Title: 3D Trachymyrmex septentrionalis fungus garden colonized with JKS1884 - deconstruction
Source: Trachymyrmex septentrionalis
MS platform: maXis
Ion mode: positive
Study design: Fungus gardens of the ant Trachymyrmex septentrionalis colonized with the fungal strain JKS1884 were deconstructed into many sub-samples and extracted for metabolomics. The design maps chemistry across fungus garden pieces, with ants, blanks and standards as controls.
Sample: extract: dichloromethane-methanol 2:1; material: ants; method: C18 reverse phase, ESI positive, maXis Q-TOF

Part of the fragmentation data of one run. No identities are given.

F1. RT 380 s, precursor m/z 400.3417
#MZ|abundance
95.0871|67
109.0995|54
112.0748|24
115.9558|42
123.1142|69
131.9670|42
133.9716|31
137.1286|28
144.1018|293
149.1286|26
163.1460|24
179.1813|25
239.1869|23
239.2102|32
239.2373|64
246.9338|29
257.2470|54
280.1849|28
283.2623|349
284.2856|30
288.9377|26
296.2921|24
300.9943|33
311.2912|50
312.2253|26
341.2671|240
342.1638|29
342.2718|56
371.9558|27
377.1880|25
398.2362|90
400.3390|1000

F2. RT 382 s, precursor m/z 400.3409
#MZ|abundance
123.1167|39
144.1044|269
145.1057|88
160.0714|37
177.1199|42
195.1352|30
206.2047|36
239.2370|111
242.9700|37
274.9334|30
283.2660|56
341.2672|145
354.9249|34
400.3396|1000

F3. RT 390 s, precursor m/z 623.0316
#MZ|abundance
125.9905|38
287.9471|36
289.9429|59
309.9502|41
329.9571|35
331.9527|109
351.9579|72
353.9538|46
393.9707|166
395.9655|47
413.9730|110
415.9715|135
455.9866|184
457.9828|46
475.9940|196
477.9890|418
478.9845|46
540.0060|939
541.0083|104
558.0161|310
559.0185|41
623.0317|1000

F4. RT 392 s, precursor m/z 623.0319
#MZ|abundance
269.9391|49
287.9493|43
289.9433|62
290.9272|56
291.9388|45
311.9445|37
329.9586|45
331.9527|121
333.9498|45
351.9594|77
352.9407|38
353.9586|33
371.9669|41
393.9698|215
395.9636|36
413.9764|153
415.9706|131
455.9864|209
457.9825|62
475.9934|228
477.9905|387
478.9887|45
540.0062|1000
541.0110|103
558.0151|372
559.0188|47
623.0331|875

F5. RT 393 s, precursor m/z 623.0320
#MZ|abundance
204.9728|31
287.9479|53
289.9424|70
291.9373|42
309.9495|35
311.9471|41
329.9582|39
331.9531|109
351.9606|97
352.9434|41
353.9551|48
373.9639|35
393.9693|229
395.9664|39
413.9770|122
415.9704|120
455.9865|203
457.9792|75
475.9942|217
477.9902|331
478.9880|37
540.0058|1000
541.0087|118
558.0179|316
559.0154|36
623.0308|814

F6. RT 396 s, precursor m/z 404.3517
#MZ|abundance
103.0550|48
104.0618|56
120.0814|44
125.0942|51
131.0476|249
131.0837|73
131.9287|54
134.0662|66
137.0630|114
137.0970|53
138.0645|45
142.1314|46
145.0634|164
148.0789|43
149.0605|1000
150.0619|127
151.0746|557
159.0801|194
163.0741|728
164.0803|118
168.1873|46
168.9831|57
173.0905|59
175.1040|45
177.0891|151
178.0988|80
184.9815|50
186.0833|61
211.9423|43
235.1294|44
264.1935|45
348.1898|62
387.3217|138
388.3556|65
404.3478|225

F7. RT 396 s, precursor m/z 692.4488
#MZ|abundance
136.0630|38
152.1180|39
155.1076|36
184.0737|1000
184.9896|42
185.0780|112
191.1501|41
216.9344|39
226.1521|46
261.2206|34
293.2110|52
373.1818|42
407.2672|49
437.1678|37
487.2849|36
508.4032|38
513.3571|185
522.3598|42
570.1155|34
575.4846|34
631.4029|36

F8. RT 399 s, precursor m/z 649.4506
#MZ|abundance
125.0965|25
184.0727|210
193.0703|31
199.1382|23
211.1339|31
226.1470|65
227.1378|44
241.1609|29
244.1528|166
265.2621|44
508.3975|57
509.3805|35
510.3961|31
512.2764|22
523.2679|24
649.4503|1000

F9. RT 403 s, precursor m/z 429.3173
#MZ|abundance
107.0855|55
121.1053|61
133.1030|63
136.0582|52
144.1036|56
150.1220|50
163.1069|56
184.0742|113
187.1493|53
207.1933|52
225.1302|55
228.1181|50
261.1253|61
266.1952|54
268.9895|52
269.1923|54
273.1133|50
370.2966|59
404.2089|55
411.2180|62
427.2981|52
429.3147|1000

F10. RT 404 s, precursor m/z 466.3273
#MZ|abundance
125.0014|37
142.0222|48
155.0089|55
155.1062|53
197.1295|36
198.0512|36
204.0658|78
237.0481|46
268.1368|40
294.3145|1000
295.3137|142
296.3221|60
312.3235|243
332.8203|37
448.3239|37
449.3218|48
466.3211|83

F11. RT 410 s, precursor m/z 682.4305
#MZ|abundance
98.9815|58
109.0593|58
137.0400|61
147.1136|62
171.0621|61
173.1176|82
180.1365|676
181.1440|73
184.0741|336
198.1440|264
199.1089|64
199.1589|75
229.1444|75
254.1761|155
260.1104|58
265.2432|95
278.1154|536
279.1164|104
296.1280|378
334.1440|320
339.2917|364
340.2986|80
352.1518|1000
353.1544|67
438.1970|94
449.3124|78
494.4077|112
495.3919|64
507.3997|249
507.4448|114
509.4090|64
518.4090|92
543.3663|68
616.3951|895
617.3929|302
618.4020|160

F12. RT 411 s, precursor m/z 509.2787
#MZ|abundance
107.0896|65
125.0046|49
184.0750|55
204.0598|63
215.0277|62
228.9725|50
237.1385|43
256.2963|50
257.3036|52
284.3249|134
329.1922|42
379.8169|47
397.1543|41
398.8394|43
453.2148|128
454.2186|51
469.0598|49
469.3245|70
492.3694|43
509.2772|1000

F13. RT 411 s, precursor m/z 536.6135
#MZ|abundance
104.1058|38
136.0616|40
184.0747|293
185.0766|44
192.8813|18
208.2099|21
283.2426|18
284.3298|68
340.3250|24
355.3301|50
377.8036|22
422.7670|18
479.2787|31
536.6127|1000

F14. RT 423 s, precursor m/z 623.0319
#MZ|abundance
125.9909|38
204.9709|37
287.9458|41
289.9438|62
290.9274|45
291.9369|38
329.9591|56
331.9540|140
333.9475|43
351.9579|94
353.9546|50
371.9665|41
393.9695|228
395.9689|54
411.9781|40
413.9758|155
415.9721|155
416.9631|40
455.9868|223
457.9816|59
475.9933|207
477.9890|407
478.9884|43
540.0061|1000
541.0106|118
558.0172|355
559.0214|56
623.0320|976

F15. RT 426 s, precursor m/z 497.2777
#MZ|abundance
123.1171|61
218.0853|61
235.0532|54
273.1776|57
282.2744|48
366.1639|51
441.1689|61
441.2137|317
442.2084|99
478.5431|48
495.5785|62
497.2803|1000

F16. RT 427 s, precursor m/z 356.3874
#MZ|abundance
100.1141|38
282.3182|29
296.3286|40
336.3547|23
338.3762|1000
339.3804|212
340.3875|36
354.3704|30
354.4075|39
356.3857|164

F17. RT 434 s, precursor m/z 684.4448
#MZ|abundance
125.1025|43
158.0573|40
168.0131|40
180.1380|1000
181.1446|76
184.0736|267
198.1508|168
212.1685|48
213.1234|43
222.9577|40
254.1742|107
260.1055|45
278.1127|505
279.1209|98
296.1271|377
297.1282|114
303.2541|42
334.1367|399
335.1434|62
341.3022|353
342.3072|39
345.9445|40
352.1508|957
353.1493|247
353.2603|43
354.1483|56
365.1868|41
382.3093|61
509.4170|330
510.4065|49
511.4111|46
520.4333|67
521.4489|56
618.4056|769
619.4156|248
642.4729|40

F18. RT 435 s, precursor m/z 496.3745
#MZ|abundance
98.9833|215
109.1044|71
125.0178|48
125.1213|33
135.1167|63
142.0255|62
147.1210|34
150.0690|30
151.1116|31
155.0092|77
161.0902|30
164.1491|32
165.0467|32
173.0198|51
173.0592|48
184.0724|32
192.0802|30
197.1341|36
197.2279|36
202.1059|30
211.2440|31
237.1545|30
240.2762|31
268.3066|35
312.2357|35
322.3470|1000
323.3492|358
324.3562|57
340.3512|157
341.3562|118
342.3618|35
355.3167|37
359.0439|31
453.3347|70
476.3483|50
494.5605|122

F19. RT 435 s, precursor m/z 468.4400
#MZ|abundance
102.0917|181
123.1182|53
133.1036|21
179.1834|21
202.1079|22
301.1339|21
311.2921|699
312.2947|157
313.3049|25
328.3184|151
329.3233|48
368.2832|23
368.3505|1000
369.2710|22
369.3541|232
370.3574|36
412.3756|26
468.4417|349

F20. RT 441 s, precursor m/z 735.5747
#MZ|abundance
125.0008|24
184.0723|665
185.0734|76
377.3017|25
379.2813|1000
380.2852|220
381.2920|43
463.2669|20

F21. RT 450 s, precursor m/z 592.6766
#MZ|abundance
123.1200|11
132.9876|11
144.9530|10
184.0764|37
256.3081|11
284.3264|20
302.1814|9
309.1208|14
310.0397|10
310.0851|11
312.3624|22
340.3928|41
372.2982|9
409.3794|10
459.0636|9
465.2027|14
478.4189|10
498.7933|9
590.6592|27
592.6757|1000

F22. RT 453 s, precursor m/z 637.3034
#MZ|abundance
141.0689|31
144.0901|27
147.0768|25
147.1159|210
163.0122|32
175.0167|60
181.0325|26
184.0750|51
185.0637|42
203.0141|25
222.1177|30
227.0470|54
239.0482|124
261.0034|25
295.1110|57
312.3605|25
322.9892|27
337.0252|855
338.0234|67
339.0271|40
355.0288|49
393.0847|633
394.0880|97
453.3892|25
469.1034|66
493.3256|25
525.1805|453
526.1919|174
527.1846|50
581.1282|31
581.2444|1000
582.2436|209
583.2543|90
620.5975|28
634.6866|44
637.3074|212

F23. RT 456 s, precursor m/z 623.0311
#MZ|abundance
125.9893|47
198.1483|37
204.9742|48
269.9372|44
287.9467|69
289.9438|95
290.9282|41
291.9383|46
311.9479|34
329.9591|42
331.9532|116
333.9506|35
351.9598|81
353.9558|45
354.9361|32
373.9637|43
393.9716|226
395.9663|39
413.9741|159
415.9742|157
455.9870|222
457.9799|66
475.9929|245
477.9890|384
478.9859|50
481.4247|123
540.0067|1000
541.0108|124
558.0157|347
559.0146|55
620.7092|34
623.0328|870

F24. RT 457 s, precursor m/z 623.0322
#MZ|abundance
125.9904|42
204.9727|43
269.9350|55
274.9300|34
287.9465|60
289.9476|49
291.9386|42
309.9511|39
311.9481|37
329.9568|54
331.9529|127
333.9483|43
349.9658|38
351.9596|103
352.9464|47
353.9516|66
354.9368|38
373.9630|45
391.9760|44
393.9690|271
395.9659|38
413.9740|178
415.9720|91
455.9869|229
457.9863|64
475.9931|218
476.9957|37
477.9886|492
478.9883|37
481.4220|91
540.0051|1000
541.0117|105
558.0157|350
559.0184|39
620.7039|36
623.0334|886

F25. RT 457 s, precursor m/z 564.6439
#MZ|abundance
120.0427|12
140.1461|9
142.0216|10
163.1508|11
184.0694|12
217.1586|9
228.2173|11
234.2205|9
251.1284|10
282.2734|18
284.3297|13
310.3085|23
312.3548|13
326.3783|12
340.3853|13
470.0313|10
511.0221|12
530.5231|12
548.6175|8
562.6333|10
564.6428|1000

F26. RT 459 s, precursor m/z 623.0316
#MZ|abundance
248.9794|37
289.9417|66
290.9281|43
311.9434|39
329.9573|36
331.9514|107
333.9486|45
351.9604|67
352.9428|41
391.9771|50
393.9705|264
395.9662|41
413.9772|107
415.9696|107
416.9572|47
455.9865|186
457.9848|51
475.9930|218
477.9891|407
478.9871|49
540.0059|1000
541.0070|120
558.0161|306
620.7010|51
623.0319|973

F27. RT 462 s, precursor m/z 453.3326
#MZ|abundance
99.0797|631
101.0598|540
150.0528|874
176.9840|540
187.0409|504
198.2187|1000
203.1367|613
227.2067|712
234.1308|667
249.1139|540
256.2594|838
284.3276|568
300.3239|703
317.1704|874
364.3950|667
396.3933|585
451.3094|757
453.3342|973

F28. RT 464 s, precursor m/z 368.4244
#MZ|abundance
102.0970|15
112.1119|17
124.9847|16
172.2022|15
173.2112|13
184.0715|145
200.2354|174
201.2463|39
208.2050|69
209.2068|26
229.2741|13
236.2372|13
256.2662|13
266.2366|12
284.2903|13
284.3289|37
308.3289|15
323.3317|13
340.1666|14
340.3483|15
366.4067|52
368.4239|1000

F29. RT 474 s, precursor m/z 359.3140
#MZ|abundance
100.0773|231
124.1117|201
125.0032|268
130.1187|231
153.1292|262
158.1132|205
184.0701|1000
185.0821|205
208.1995|285
217.1638|221
339.3742|369
341.2987|396

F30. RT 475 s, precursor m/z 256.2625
#MZ|abundance
98.0980|73
110.0969|60
140.1479|82
141.1471|50
168.1845|77
189.0918|48
196.0862|50
216.0896|52
238.2510|375
239.2596|84
242.1905|58
256.2617|1000

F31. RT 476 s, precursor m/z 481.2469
#MZ|abundance
112.0715|109
145.0781|57
197.1884|57
202.1115|59
227.1591|76
228.2659|117
256.2950|76
257.3126|122
275.0822|119
284.3282|144
285.3365|62
287.2657|58
292.8735|57
328.3662|102
356.3879|93
383.2131|61
398.8438|59
425.1882|201
481.2458|1000

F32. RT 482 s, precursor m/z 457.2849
#MZ|abundance
195.0918|22
213.0667|47
251.1331|22
265.1359|21
289.0958|248
290.0995|72
300.3213|24
345.1199|27
345.1597|906
346.1631|167
347.1599|49
352.3864|26
366.2732|21
401.2221|1000
402.2267|212
403.2353|30
457.2896|95

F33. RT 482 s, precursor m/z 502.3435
#MZ|abundance
112.1220|25
138.1276|29
204.0402|22
208.2013|28
256.2943|23
269.0297|22
289.1038|66
345.1599|305
346.1588|55
401.0448|22
401.2238|1000
402.2290|299
403.2286|25
457.2878|110
458.2854|61

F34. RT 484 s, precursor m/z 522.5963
#MZ|abundance
98.9845|14
122.1083|14
125.0011|14
155.1079|13
156.8796|14
169.1630|18
184.0714|52
232.9537|15
239.2349|25
241.1934|12
242.2810|14
244.1397|12
267.2756|19
268.2939|37
270.3135|52
272.2975|19
282.3224|19
284.3281|15
296.3333|34
297.3279|23
317.2073|13
350.3899|15
384.1989|14
405.1864|13
433.4438|14
479.2694|17
480.2660|15
504.4607|12
507.5714|25
519.3855|14
520.2621|13
520.5810|27
522.5969|1000

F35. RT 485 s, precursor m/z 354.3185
#MZ|abundance
97.0461|35
101.0410|59
103.0574|31
109.0789|29
109.0947|35
124.9992|54
133.0992|38
140.1079|28
147.0836|43
147.1148|33
166.1612|26
175.1580|35
184.0713|1000
185.0783|117
194.1815|30
208.1504|31
208.2050|366
209.2057|156
230.1373|68
295.3052|40
304.2699|31
312.3223|36
334.3487|36
336.3299|25
352.3938|457

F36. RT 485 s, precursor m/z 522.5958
#MZ|abundance
124.1089|13
124.9987|15
140.0658|14
140.1470|12
153.0558|13
155.0705|17
163.1431|14
184.0761|43
209.1224|11
212.2408|11
214.2161|12
268.3003|73
270.3158|69
283.9491|13
284.3245|16
296.3323|50
297.3596|15
307.1343|14
483.2839|14
506.5285|16
506.5769|45
520.5876|57
522.5964|1000

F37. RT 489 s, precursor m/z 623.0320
#MZ|abundance
269.9365|40
287.9468|38
289.9437|55
290.9293|47
331.9539|107
333.9482|34
351.9608|83
352.9425|42
353.9550|68
373.9635|38
393.9688|171
395.9612|39
413.9761|134
415.9702|159
455.9875|191
457.9832|56
475.9937|232
477.9898|411
478.9892|34
540.0057|1000
541.0086|120
558.0163|294
559.0201|45
620.7050|152
623.0316|943

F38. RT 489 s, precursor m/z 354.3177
#MZ|abundance
96.0811|89
97.0974|42
111.0762|50
117.0712|247
119.0879|49
124.9986|220
131.0903|45
135.0826|52
137.1402|44
149.0943|61
163.1123|42
179.1441|46
180.1755|57
184.0747|1000
185.0752|45
205.1973|44
208.2073|506
209.2099|82
224.2267|49
240.2265|48
265.2391|44
295.1351|47
300.3246|49
308.3260|46
309.3326|57
312.3270|53
313.3246|59
331.0871|65
336.3323|67
338.3366|56
352.3881|354

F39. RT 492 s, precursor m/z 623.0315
#MZ|abundance
269.9378|39
274.9322|32
289.9447|53
290.9289|59
291.9385|60
311.9492|36
329.9602|38
331.9523|128
333.9500|43
351.9592|82
353.9519|47
373.9590|41
391.9708|33
393.9699|208
395.9640|42
413.9763|122
415.9714|132
455.9867|193
457.9809|55
475.9950|217
477.9889|348
478.9913|39
540.0053|1000
541.0079|104
558.0183|307
559.0234|36
620.7050|189
623.0326|866

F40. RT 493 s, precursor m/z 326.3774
#MZ|abundance
95.0743|46
97.0659|107
97.1041|48
107.0848|32
125.0005|39
126.0022|33
135.1156|35
151.1522|33
163.1469|40
169.0674|40
179.9946|42
191.1786|40
241.2757|37
254.2703|33
256.2508|45
257.2754|32
285.2793|108
286.0721|39
286.2906|43
298.3018|33
310.3327|46
322.3103|32
324.3194|71
324.3662|35
326.3752|1000
